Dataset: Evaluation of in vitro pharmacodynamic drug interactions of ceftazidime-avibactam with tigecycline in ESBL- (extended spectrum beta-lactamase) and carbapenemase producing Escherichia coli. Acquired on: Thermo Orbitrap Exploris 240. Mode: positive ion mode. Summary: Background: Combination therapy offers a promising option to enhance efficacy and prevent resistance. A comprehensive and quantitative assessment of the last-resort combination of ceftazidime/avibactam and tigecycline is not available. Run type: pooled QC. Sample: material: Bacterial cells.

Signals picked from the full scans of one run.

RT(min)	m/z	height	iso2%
11.65	352.0629	6.7e5	-
11.67	271.0898	4.2e6	-
11.67	250.1054	1.2e6	-
11.67	287.0638	9.0e5	-
11.68	375.2235	4.4e6	-
11.68	417.2452	2.8e6	-
11.68	213.0868	7.0e5	-
11.70	497.2824	2.2e6	-
11.70	504.2770	2.1e6	-
11.71	350.1555	9.7e5	-
11.73	90.0548	2.8e6	-
11.73	249.1450	2.4e6	-
11.73	418.2181	1.9e6	5
11.73	88.0390	1.0e6	-
11.73	257.1606	1.0e6	-
11.73	317.1452	1.0e6	-
11.73	374.1555	8.4e5	-
11.74	362.1555	1.9e6	-
11.74	471.2921	1.0e6	-
11.74	573.2506	8.4e5	-
11.74	189.0868	7.5e5	-
11.74	187.0712	5.8e5	-
11.74	444.2814	5.3e5	-
11.74	361.2078	5.2e5	-
11.76	299.0999	6.1e6	-
11.76	295.0955	5.7e6	-
11.76	184.0731	2.1e6	-
11.76	553.2904	1.4e6	-
11.76	376.1711	1.3e6	-
11.76	162.0966	1.2e6	-
11.76	346.2210	7.3e5	-
11.76	192.0865	7.1e5	-
11.76	226.0820	5.6e5	-
11.77	157.0798	6.7e6	-
11.77	331.2336	1.2e6	-
11.77	373.1715	8.1e5	-
11.77	427.1820	5.6e5	-
11.79	116.0340	6.4e6	-
11.81	74.0235	4.6e6	-
11.81	416.1593	2.7e6	5
11.81	319.9934	1.4e6	-
11.81	70.0286	1.2e6	-
11.81	453.0309	1.2e6	-
11.81	138.0580	5.5e5	-
11.82	306.1591	5.7e6	5
11.82	235.0923	2.4e6	-
11.84	158.0808	9.0e5	-
11.85	156.0709	6.9e5	-
11.85	460.2510	5.8e5	-
11.85	83.0602	5.2e5	-
11.87	90.0548	2.7e6	-
11.87	156.0808	1.7e6	-
11.88	526.2978	6.5e5	-
11.88	156.0693	5.3e5	-
11.90	156.0723	1.7e6	-
11.90	156.0799	1.5e6	-
11.90	448.1823	6.6e5	-
11.90	95.0602	5.6e5	-
11.91	294.1670	4.2e6	-
11.91	163.0711	1.3e6	-
11.91	375.2345	9.7e5	-
11.93	205.0817	3.8e6	-
11.93	275.1843	2.3e6	-
11.93	361.2442	1.1e6	-
11.93	821.4248	8.7e5	-
11.93	115.0879	6.3e5	-
11.94	235.1188	4.0e6	-
11.94	157.0736	2.5e6	6
11.94	70.0638	8.2e5	-
11.94	187.0711	7.0e5	-
11.96	175.1439	2.5e6	-
11.98	254.1267	8.8e5	-
11.99	411.2165	4.4e6	-
11.99	246.1708	1.3e6	-
11.99	331.2336	1.1e6	-
11.99	414.2707	9.7e5	-
11.99	106.0497	7.3e5	-
12.01	498.3032	7.9e5	-
12.02	150.0582	3.3e6	-
12.02	129.1021	1.9e6	-
12.02	469.2763	1.1e6	-
12.02	228.1705	7.0e5	-
12.02	450.2454	5.8e5	-
12.04	491.3547	4.5e6	-
12.04	247.1785	3.8e6	-
12.04	84.0791	8.7e5	-
12.04	61.5457	6.8e5	-
12.05	362.1555	4.7e6	3
12.05	84.0807	1.1e6	-
12.05	491.1977	6.5e5	-
12.05	84.0800	6.4e5	-
12.07	643.3399	1.7e6	6
12.07	246.1275	5.9e5	-
12.08	423.2235	1.1e6	-
12.08	479.2243	8.0e5	-
12.10	299.0999	6.1e6	2
12.11	341.2180	1.9e6	-
12.11	259.0922	1.7e6	-
12.13	226.0821	4.4e6	-
12.13	90.0548	2.9e6	-
12.13	187.0712	7.7e5	-
12.13	180.0766	5.6e5	-
12.13	574.3185	5.3e5	-
12.15	150.0581	3.4e6	-
12.15	446.2605	1.2e6	-
12.15	182.0922	9.0e5	-
12.16	303.2024	5.3e6	-
12.18	118.0861	4.4e6	-
12.18	136.5893	7.4e5	-
12.19	404.2026	6.2e5	-
12.19	407.6972	6.0e5	-
12.19	528.2882	5.9e5	-
12.21	558.2509	8.8e5	-
12.21	586.3185	6.2e5	-
12.21	314.1821	5.2e5	-
12.22	317.2179	4.1e6	-
12.22	90.0548	2.8e6	-
12.22	449.1874	7.6e5	-
12.24	86.0963	5.8e6	-
12.24	118.0861	4.2e6	-
12.24	373.1714	1.2e6	-
12.24	328.1851	8.6e5	-
12.24	333.1918	6.4e5	-
12.25	436.2079	2.7e6	-
12.28	274.1969	3.3e6	-
12.28	274.1947	2.0e6	-
12.28	274.1997	1.2e6	-
12.28	274.1256	8.6e5	-
12.28	274.2460	5.5e5	-
12.28	257.1608	5.2e5	-
12.28	361.2189	5.2e5	-
12.30	547.3667	3.5e6	6
12.30	72.0806	3.4e6	-
12.31	400.2300	3.7e6	-
12.31	217.0818	1.9e6	-
12.31	72.0794	1.1e6	-
12.31	68.5472	8.3e5	-
12.31	296.1686	6.9e5	-
12.31	257.0745	6.9e5	-
12.34	70.0650	3.8e6	-
12.36	322.1870	5.9e6	-
12.36	193.0817	1.4e6	-
12.36	561.7798	9.7e5	-
12.36	359.1710	6.1e5	-
12.38	407.2286	4.6e6	-
12.39	86.0963	5.6e6	-
12.39	150.0581	3.4e6	-
12.39	695.3403	1.9e6	-
12.39	421.1860	9.6e5	-
12.39	261.2001	9.6e5	-
12.39	442.2405	7.0e5	-
12.39	310.1870	5.4e5	-
12.41	365.1850	1.2e6	-
12.41	343.2087	6.8e5	-
12.41	388.2300	5.8e5	-
12.41	345.2243	5.6e5	-
12.42	460.3126	4.2e6	4
12.42	267.1338	2.7e6	-
12.42	767.4033	1.0e6	12
12.42	110.0712	7.2e5	-
12.42	384.2056	5.5e5	-
12.44	226.1549	9.2e5	-
12.44	525.7694	8.0e5	-
12.44	429.2453	7.8e5	-
12.44	389.2142	5.5e5	-
12.45	362.1556	3.7e6	-
12.45	241.0819	1.5e6	-
12.45	497.2589	1.2e6	-
12.45	542.2563	9.8e5	-
12.45	133.5841	9.8e5	-
12.45	299.0846	9.3e5	-
12.45	267.1581	8.6e5	-
12.45	553.1982	5.6e5	-
12.45	88.0392	5.5e5	-
12.45	339.1790	5.3e5	-
12.47	118.0861	4.1e6	-
12.47	176.0552	1.3e6	-
12.47	303.2024	1.0e6	-
12.47	161.1283	9.1e5	-
12.47	272.1600	5.4e5	-
12.48	278.6635	2.2e6	-
12.48	227.1137	1.7e6	-
12.48	432.1721	5.8e5	-
12.48	556.3196	5.5e5	-
12.50	136.5894	5.2e6	-
12.50	70.0638	5.6e5	-
12.52	294.1809	4.5e6	-
12.52	90.0548	2.8e6	-
12.52	273.1687	1.7e6	-
12.52	137.0910	1.1e6	-
12.52	129.1021	7.6e5	-
12.53	175.1188	2.2e6	-
12.53	378.1505	1.7e6	-
12.55	191.0661	1.3e6	-
12.56	147.1127	9.7e5	-
12.56	84.0806	5.6e5	-
12.58	372.2239	4.4e6	-
12.58	228.1705	3.6e6	-
12.58	247.1785	2.6e6	6
12.58	562.2775	1.3e6	-
12.58	403.2296	1.2e6	-
12.58	72.0794	1.1e6	-
12.58	129.1021	1.0e6	-
12.58	382.1719	7.3e5	-
12.58	106.0497	6.8e5	-
12.58	420.2219	5.9e5	-
12.58	61.5457	5.2e5	-
12.59	217.0817	4.8e6	-
12.59	235.0924	2.4e6	-
12.59	517.7721	2.0e6	-
12.59	348.1398	8.6e5	-
12.61	404.2024	1.9e6	-
12.61	360.1398	7.0e5	-
12.64	373.1715	6.9e5	-
12.65	192.0865	2.0e6	-
12.68	90.0548	2.6e6	-
12.68	386.2395	6.8e5	-
12.70	532.2669	9.5e5	-
12.70	157.1082	7.3e5	-
12.70	314.1708	7.2e5	-
12.70	245.1131	6.3e5	-
12.70	519.2594	6.0e5	-
12.70	456.7243	5.8e5	-
12.70	415.2114	5.7e5	-
12.71	402.1869	4.7e6	2
12.71	425.2616	3.1e6	-
12.71	188.1756	2.9e6	-
12.71	334.1795	1.3e6	-
12.71	395.2036	1.3e6	-
12.71	727.8880	8.2e5	-
12.71	325.1391	6.2e5	-
12.73	86.0963	5.6e6	-
12.73	483.2432	7.9e5	-
12.73	171.1490	5.2e5	-
12.73	247.1397	5.2e5	-
12.75	118.0861	4.2e6	-
12.75	347.2286	8.3e5	-
12.76	375.2235	6.5e6	-
12.76	411.2235	5.5e6	3
12.76	386.1321	9.8e5	-
12.76	329.1927	7.8e5	-
12.78	245.1628	2.8e6	6
12.78	227.1389	7.8e5	-
12.78	129.1021	6.8e5	-
12.78	84.0806	6.1e5	-
12.78	385.1956	5.7e5	-
12.79	226.1549	5.7e6	-
12.79	70.0638	1.5e6	-
12.79	506.2449	9.8e5	-
12.79	303.1118	7.3e5	-
12.79	487.3234	6.1e5	-
12.81	333.2129	5.5e6	-
12.81	407.1956	2.3e6	5
12.81	244.1717	1.8e6	-
12.81	235.0924	1.5e6	-
12.81	122.5862	1.1e6	-
12.81	415.2186	7.7e5	-
12.81	244.1759	6.6e5	-
12.81	625.8089	5.3e5	-
12.82	262.1394	7.3e5	-
12.82	590.7880	6.4e5	-
12.82	271.1034	5.8e5	-
12.84	86.0963	5.0e6	-
12.84	421.1861	2.1e6	-
12.84	367.1973	1.6e6	-
12.84	267.1085	1.2e6	-
12.84	532.2831	7.7e5	-
12.85	212.0665	6.9e5	-
12.85	393.1800	5.6e5	-
12.90	245.0766	1.3e6	-
12.90	102.0548	6.1e5	-
12.90	258.1446	5.4e5	-
12.93	386.2144	2.0e6	-
12.93	374.2144	1.2e6	-
12.93	311.1235	1.1e6	-
12.93	416.7477	6.3e5	-
12.95	310.1871	3.5e6	-
12.95	227.1137	1.1e6	-
12.95	176.1158	1.0e6	-
12.95	143.1051	5.7e5	-
12.96	285.2030	1.4e6	-
12.96	221.0766	7.5e5	-
12.96	278.1530	7.3e5	-
12.99	70.0650	4.0e6	-
12.99	399.2381	2.3e6	6
12.99	157.1082	1.9e6	-
12.99	364.1348	6.7e5	-
13.01	130.0973	1.6e6	-
13.01	197.1007	9.6e5	-
13.01	355.2505	8.5e5	-
13.01	60.0555	8.2e5	-
13.01	180.1354	7.9e5	-
13.02	523.3418	4.3e6	-
13.02	697.4528	1.7e6	-
13.02	112.0868	5.5e5	-
13.02	512.2936	5.4e5	-
13.02	371.2122	5.1e5	-
13.04	175.1249	1.5e6	73
13.04	175.1509	1.4e6	-
13.04	175.1266	1.3e6	-
13.05	175.1086	5.5e5	-
13.07	175.0885	7.1e5	-
13.08	171.1491	9.1e5	-
13.10	175.1219	4.6e6	-
13.10	285.0844	1.4e6	-
13.11	86.0963	4.9e6	-
13.11	429.2453	5.7e5	-
13.13	131.1289	2.1e6	-
13.13	401.2141	9.6e5	-
13.13	245.1687	6.6e5	25
13.13	106.0497	5.6e5	-
13.15	72.0806	3.2e6	-
13.15	416.1662	8.6e5	-
13.15	416.2250	7.6e5	-
13.15	201.1107	5.6e5	-
13.16	150.0581	2.8e6	-
13.16	90.0548	2.6e6	-
13.16	239.1137	5.7e5	-
13.18	311.1731	1.1e6	-
13.18	569.7592	6.0e5	-
13.18	474.2556	5.2e5	-
13.19	244.1654	5.6e6	-
13.19	303.1120	2.2e6	6
13.19	479.7239	7.1e5	-
13.19	372.2239	5.8e5	-
13.19	475.2618	5.5e5	-
13.21	72.0806	3.1e6	-
13.21	569.7774	8.3e5	-
13.21	256.6449	7.1e5	-
13.21	373.2324	5.3e5	-
13.22	512.2823	1.1e6	-
13.24	104.0705	1.8e6	-
13.24	272.1715	1.8e6	-
13.24	157.1082	1.5e6	-
13.24	258.1943	5.9e5	-
13.24	240.1705	5.9e5	-
13.25	147.1081	2.2e6	-
13.25	358.2081	1.5e6	-
13.25	213.0981	1.3e6	-
13.25	147.1057	8.7e5	-
13.25	147.1203	7.6e5	-
13.25	797.4138	6.1e5	-
13.27	103.1228	6.1e6	-
13.27	346.2082	2.6e6	-
13.27	286.1507	7.5e5	-
13.27	131.0831	6.7e5	-
13.29	136.1062	1.8e6	-
13.29	173.1282	9.4e5	-
13.29	269.1493	8.4e5	-
13.29	284.1714	7.0e5	-
13.29	89.0974	5.3e5	-
13.30	371.2318	1.3e6	-
13.30	101.1072	1.3e6	-
13.30	317.1927	6.7e5	-
13.32	225.1265	5.7e6	5
13.32	148.1191	1.1e6	-
13.32	87.0933	7.4e5	-
13.32	228.4160	6.5e5	-
13.32	373.2079	5.7e5	-
13.32	477.2702	5.3e5	-
13.33	439.2181	3.6e6	-
13.33	542.2924	1.5e6	-
13.33	396.2363	6.7e5	-
13.35	69.0697	5.6e5	-
13.36	277.1390	2.6e6	-
13.36	290.1455	2.2e6	-
13.36	147.1375	1.2e6	-
13.38	459.2667	6.8e5	-
13.39	333.2128	5.7e6	-
13.39	375.2234	4.1e6	-
13.41	262.1395	5.6e6	-
13.41	490.2501	3.0e6	-
13.42	557.3033	2.6e6	5
13.42	331.2084	1.4e6	-
13.42	388.2186	6.0e5	-
13.42	376.2187	5.7e5	-
13.44	507.2773	2.6e6	-
13.44	218.1497	2.3e6	-
13.44	494.3079	8.7e5	-
13.44	695.3275	8.6e5	-
13.46	72.0806	2.7e6	-
13.49	285.2031	3.5e6	-
13.49	249.0452	1.6e6	-
13.49	245.0380	9.6e5	-
13.49	241.0310	9.3e5	-
13.49	258.1447	7.0e5	-
13.49	143.1052	5.6e5	-
13.50	278.6510	6.2e5	-
13.52	72.0806	3.0e6	-
13.52	304.1613	1.7e6	-
13.53	304.1743	7.0e5	-
13.56	150.0581	2.8e6	-
13.56	90.0548	2.6e6	-
13.58	213.0981	5.6e6	2
13.58	104.0705	2.0e6	-
13.58	526.2431	6.0e5	-
13.58	106.0497	5.4e5	-
13.59	555.2769	7.0e5	-
13.61	690.3119	1.0e6	-
13.61	289.1867	8.5e5	-
